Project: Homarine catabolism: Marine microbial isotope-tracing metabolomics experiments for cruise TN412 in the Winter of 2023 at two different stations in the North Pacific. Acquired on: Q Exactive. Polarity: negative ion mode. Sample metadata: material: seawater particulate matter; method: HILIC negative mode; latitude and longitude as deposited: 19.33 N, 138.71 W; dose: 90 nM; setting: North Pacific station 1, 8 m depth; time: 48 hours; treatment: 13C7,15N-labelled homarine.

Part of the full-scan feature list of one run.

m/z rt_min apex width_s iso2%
65.997 24.80 1.3e6 15 -
66.009 24.80 1.3e6 14 -
99.019 24.80 1.3e6 15 -
108.019 24.80 1.2e6 21 -
111.019 24.80 1.2e6 10 -
96.008 24.80 1.2e6 12 -
74.024 24.80 1.1e6 24 -
75.008 24.80 1.1e6 16 -
121.040 24.80 1.0e6 16 -
113.035 24.80 9.6e5 22 -
69.008 24.80 9.5e5 15 -
97.040 24.80 9.4e5 15 -
110.035 24.80 8.4e5 10 -
105.045 24.80 7.8e5 14 -
85.003 24.80 6.8e5 15 -
124.051 24.80 6.2e5 18 -
114.019 24.80 6.0e5 13 -
110.024 24.80 4.1e5 14 -
120.019 24.80 4.0e5 9 -
131.035 24.80 3.7e5 15 -
126.030 24.80 3.5e5 15 -
91.029 24.81 2.4e6 22 -
65.013 24.81 2.1e6 15 -
92.024 24.81 1.6e6 16 -
137.035 24.81 9.8e5 17 -
81.045 24.81 7.7e5 17 -
138.030 24.81 5.6e5 15 -
111.055 24.81 4.9e5 15 -
72.008 24.81 4.6e5 15 -
100.003 24.81 4.1e5 15 -
180.958 24.81 3.4e5 18 -
93.008 24.83 7.2e5 20 -
75.008 24.84 9.1e5 9 -
82.029 24.86 1.3e6 9 -
111.019 24.90 9.4e5 6 -
72.969 24.90 4.4e5 4 -
61.995 24.92 4.5e6 4 -
125.035 24.92 1.2e6 7 -
119.024 24.92 6.6e5 5 -
